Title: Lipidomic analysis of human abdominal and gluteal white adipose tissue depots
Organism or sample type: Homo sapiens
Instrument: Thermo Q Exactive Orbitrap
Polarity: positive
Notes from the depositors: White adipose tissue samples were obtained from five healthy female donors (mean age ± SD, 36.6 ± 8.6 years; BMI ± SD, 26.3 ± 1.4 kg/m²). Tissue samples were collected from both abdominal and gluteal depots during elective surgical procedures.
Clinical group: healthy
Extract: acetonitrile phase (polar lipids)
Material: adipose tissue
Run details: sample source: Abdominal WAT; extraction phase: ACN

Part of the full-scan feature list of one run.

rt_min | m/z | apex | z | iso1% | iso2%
8.11 | 612.558 | 7.3e4 | - | - | -
8.11 | 767.389 | 6.4e4 | - | - | -
8.11 | 328.257 | 6.3e4 | - | - | -
8.11 | 584.381 | 5.4e4 | - | - | -
8.11 | 666.453 | 4.9e4 | - | - | -
8.16 | 599.505 | 5.7e5 | - | - | -
8.16 | 907.533 | 5.5e5 | 1 | 55 | -
8.16 | 881.517 | 5.2e5 | 1 | 56 | 17
8.16 | 625.521 | 4.8e5 | 1 | 38 | -
8.16 | 859.535 | 4.7e5 | - | - | -
8.16 | 885.551 | 4.1e5 | 1 | 56 | -
8.16 | 929.515 | 3.6e5 | 1 | 40 | -
8.16 | 530.443 | 2.9e5 | 1 | 38 | -
8.16 | 558.474 | 8.9e4 | - | - | -
8.16 | 568.459 | 7.4e4 | - | - | -
8.16 | 408.286 | 6.2e4 | - | - | -
8.16 | 911.661 | 5.3e4 | - | - | -
8.16 | 513.390 | 5.1e4 | - | - | -
8.20 | 355.285 | 5.3e5 | 1 | 22 | -
8.20 | 419.353 | 1.3e5 | - | - | -
8.20 | 686.184 | 1.1e5 | - | - | -
8.20 | 688.523 | 4.1e4 | - | - | -
8.24 | 834.530 | 1.2e5 | - | - | -
8.24 | 336.129 | 9.2e4 | - | - | -
8.24 | 285.243 | 5.7e4 | - | - | -
8.24 | 615.489 | 5.3e4 | - | - | -
8.24 | 826.597 | 4.8e4 | - | - | -
8.24 | 561.111 | 4.8e4 | - | - | -
8.29 | 734.498 | 2.8e5 | 1 | 37 | -
8.29 | 445.336 | 1.2e5 | - | - | -
8.29 | 766.541 | 9.2e4 | - | - | -
8.29 | 777.585 | 7.3e4 | - | - | -
8.29 | 298.246 | 5.2e4 | - | - | -
8.34 | 784.514 | 3.8e5 | - | - | -
8.34 | 467.318 | 3.7e5 | 1 | 25 | -
8.34 | 462.362 | 2.6e5 | - | - | -
8.34 | 852.559 | 1.5e5 | - | - | -
8.34 | 654.249 | 7.5e4 | - | - | -
8.34 | 355.071 | 7.5e4 | - | - | -
8.38 | 546.490 | 2.0e5 | 1 | 37 | -
8.38 | 475.380 | 8.5e4 | - | - | -
8.38 | 268.212 | 7.5e4 | - | - | -
8.38 | 395.289 | 6.1e4 | - | - | -
8.38 | 745.449 | 5.9e4 | - | - | -
8.38 | 682.599 | 4.5e4 | - | - | -
8.42 | 765.515 | 1.6e5 | - | - | -
8.42 | 776.581 | 1.3e5 | - | - | -
8.42 | 497.362 | 1.1e5 | - | - | -
8.42 | 833.505 | 7.9e4 | - | - | -
8.42 | 452.235 | 5.8e4 | - | - | -
8.42 | 255.196 | 5.0e4 | - | - | -
8.47 | 726.504 | 1.1e5 | - | - | -
8.47 | 287.149 | 5.0e4 | - | - | -
8.47 | 520.334 | 4.8e4 | - | - | -
8.47 | 293.174 | 4.5e4 | - | - | -
8.51 | 810.530 | 4.7e5 | 1 | 49 | -
8.51 | 576.467 | 4.3e5 | 1 | 42 | -
8.51 | 782.497 | 3.3e5 | 1 | 50 | -
8.51 | 569.365 | 2.6e5 | 1 | 39 | -
8.51 | 804.477 | 1.7e5 | - | - | -
8.51 | 742.540 | 1.5e5 | 1 | 44 | -
8.51 | 856.587 | 1.3e5 | 1 | 61 | -
8.51 | 859.517 | 7.7e4 | - | - | -
8.51 | 832.512 | 6.4e4 | - | - | -
8.51 | 408.920 | 5.6e4 | - | - | -
8.51 | 494.354 | 4.9e4 | - | - | -
8.56 | 569.386 | 4.1e5 | 1 | 36 | -
8.56 | 978.835 | 3.5e5 | - | - | -
8.56 | 971.733 | 3.0e5 | - | - | -
8.56 | 564.431 | 2.5e5 | 1 | 31 | -
8.56 | 774.567 | 2.1e5 | - | - | -
8.56 | 791.530 | 1.6e5 | - | - | -
8.56 | 836.545 | 1.1e5 | - | - | -
8.56 | 372.137 | 1.0e5 | - | - | -
8.56 | 585.360 | 9.4e4 | - | - | -
8.56 | 592.461 | 8.7e4 | - | - | -
8.56 | 628.499 | 6.1e4 | - | - | -
8.60 | 557.415 | 5.6e4 | - | - | -
8.65 | 305.913 | 5.7e4 | - | - | -
8.69 | 752.522 | 3.3e5 | 1 | 47 | -
8.69 | 256.963 | 6.0e4 | - | - | -
8.69 | 558.859 | 5.2e4 | - | - | -
8.69 | 341.233 | 5.2e4 | - | - | -
8.69 | 725.522 | 4.8e4 | - | - | -
8.74 | 828.553 | 3.6e5 | 1 | 44 | -
8.74 | 759.565 | 2.1e5 | - | - | -
8.74 | 792.581 | 1.7e5 | - | - | -
8.74 | 339.290 | 1.6e5 | - | - | -
8.74 | 808.516 | 1.6e5 | 1 | 44 | -
8.74 | 874.557 | 8.5e4 | - | - | -
8.74 | 322.186 | 7.2e4 | - | - | -
8.74 | 261.112 | 7.0e4 | - | - | -
8.74 | 803.600 | 6.7e4 | - | - | -
8.74 | 846.525 | 6.6e4 | - | - | -
8.74 | 738.544 | 6.5e4 | - | - | -
8.74 | 756.484 | 6.1e4 | - | - | -
8.74 | 481.285 | 5.9e4 | - | - | -
8.78 | 1194.821 | 4.3e5 | 1 | 71 | -
8.78 | 890.577 | 3.1e5 | - | - | -
8.78 | 494.567 | 2.5e5 | 1 | 39 | -
8.78 | 628.553 | 1.0e5 | - | - | -
8.78 | 830.494 | 8.5e4 | - | - | -
8.78 | 375.845 | 4.7e4 | - | - | -
8.83 | 755.560 | 2.5e5 | - | - | -
8.83 | 727.578 | 1.8e5 | 1 | 46 | -
8.83 | 698.501 | 1.3e5 | - | - | -
8.83 | 270.978 | 1.0e5 | - | - | -
8.83 | 584.381 | 6.0e4 | - | - | -
8.83 | 483.380 | 5.5e4 | - | - | -
8.83 | 356.389 | 5.4e4 | - | - | -
8.87 | 742.564 | 3.8e5 | - | - | -
8.87 | 270.215 | 5.4e4 | - | - | -
8.87 | 337.236 | 5.3e4 | - | - | -
8.87 | 494.354 | 4.8e4 | - | - | -
8.87 | 252.998 | 4.7e4 | - | - | -
8.87 | 431.918 | 4.4e4 | - | - | -
8.92 | 409.311 | 2.1e5 | - | - | -
8.92 | 481.474 | 1.1e5 | - | - | -
8.92 | 409.272 | 5.4e4 | - | - | -
8.92 | 257.163 | 5.1e4 | - | - | -
8.92 | 734.392 | 4.6e4 | - | - | -
8.92 | 443.833 | 4.5e4 | - | - | -
8.96 | 511.378 | 7.6e4 | - | - | -
8.96 | 651.337 | 6.2e4 | - | - | -
8.96 | 311.257 | 6.0e4 | - | - | -
8.96 | 402.359 | 5.8e4 | - | - | -
8.96 | 390.323 | 5.3e4 | - | - | -
8.96 | 370.296 | 5.3e4 | - | - | -
8.96 | 363.311 | 5.3e4 | - | - | -
8.96 | 717.409 | 5.0e4 | - | - | -
8.96 | 616.461 | 4.7e4 | - | - | -
8.96 | 411.120 | 4.7e4 | - | - | -
8.96 | 439.873 | 4.3e4 | - | - | -
9.01 | 764.524 | 4.1e5 | 1 | 49 | -
9.01 | 802.537 | 4.1e5 | 1 | 56 | -
9.01 | 432.333 | 4.5e4 | - | - | -
9.05 | 738.545 | 8.2e4 | - | - | -
9.05 | 715.512 | 7.1e4 | - | - | -
9.05 | 269.248 | 6.7e4 | - | - | -
9.05 | 306.243 | 5.9e4 | - | - | -
9.05 | 284.911 | 4.6e4 | - | - | -
9.09 | 692.524 | 5.6e5 | 1 | 39 | -
9.09 | 317.116 | 7.7e4 | - | - | -
9.09 | 417.347 | 6.8e4 | - | - | -
9.09 | 770.852 | 6.0e4 | - | - | -
9.09 | 424.203 | 5.7e4 | - | - | -
9.09 | 298.246 | 4.5e4 | - | - | -
9.14 | 433.368 | 2.9e5 | - | - | -
9.14 | 774.529 | 1.7e5 | - | - | -
9.14 | 721.586 | 1.6e5 | - | - | -
9.14 | 299.111 | 1.5e5 | - | - | -
9.14 | 688.526 | 8.2e4 | - | - | -
9.14 | 488.360 | 6.6e4 | - | - | -
9.14 | 383.332 | 5.7e4 | - | - | -
9.18 | 301.142 | 5.7e5 | 1 | 20 | -
9.18 | 335.126 | 4.2e5 | - | - | -
9.18 | 846.525 | 7.6e4 | 1 | 85 | -
9.18 | 372.067 | 7.0e4 | - | - | -
9.18 | 349.061 | 6.2e4 | - | - | -
9.18 | 385.155 | 6.1e4 | - | - | -
9.18 | 760.823 | 5.8e4 | - | - | -
9.18 | 719.856 | 5.8e4 | - | - | -
9.23 | 738.509 | 4.4e5 | 1 | 49 | -
9.23 | 459.384 | 2.1e5 | - | - | -
9.23 | 561.365 | 5.3e4 | - | - | -
9.27 | 858.527 | 5.2e5 | 1 | 58 | -
9.27 | 880.509 | 2.5e5 | - | - | -
9.27 | 427.358 | 1.2e5 | - | - | -
9.32 | 359.206 | 8.5e4 | - | - | -
9.36 | 999.517 | 5.1e5 | 1 | 53 | -
9.36 | 719.571 | 5.1e5 | 1 | 47 | -
9.36 | 1024.680 | 3.6e5 | - | - | -
9.36 | 740.524 | 3.5e5 | - | - | -
9.36 | 715.576 | 3.2e5 | 1 | 37 | -
9.36 | 854.571 | 3.1e5 | 1 | 50 | -
9.36 | 751.415 | 2.8e5 | 1 | 51 | -
9.36 | 794.570 | 2.8e5 | 1 | 50 | -
9.36 | 858.602 | 2.6e5 | 1 | 50 | 31
9.36 | 266.173 | 2.4e5 | - | - | -
9.36 | 1016.507 | 2.3e5 | - | - | -
9.36 | 714.545 | 2.1e5 | 1 | 49 | -
9.36 | 1051.481 | 1.4e5 | - | - | -
9.36 | 449.361 | 1.1e5 | - | - | -
9.36 | 594.488 | 1.1e5 | - | - | -
9.36 | 288.254 | 7.6e4 | - | - | -
9.36 | 259.191 | 7.5e4 | - | - | -
9.36 | 626.537 | 7.5e4 | - | - | -
9.36 | 469.394 | 7.1e4 | - | - | -
9.36 | 494.354 | 6.4e4 | - | - | -
9.41 | 771.573 | 5.6e5 | 1 | 28 | -
9.41 | 640.588 | 3.6e5 | 1 | 49 | -
9.41 | 1067.505 | 2.7e5 | - | - | -
9.41 | 989.489 | 2.0e5 | - | - | -
9.41 | 955.758 | 1.8e5 | - | - | -
9.41 | 749.399 | 1.4e5 | - | - | -
9.41 | 314.147 | 1.3e5 | - | - | -
9.41 | 257.100 | 9.6e4 | - | - | -
9.41 | 257.137 | 6.7e4 | - | - | -
9.41 | 683.368 | 6.2e4 | - | - | -
9.41 | 682.600 | 5.1e4 | - | - | -
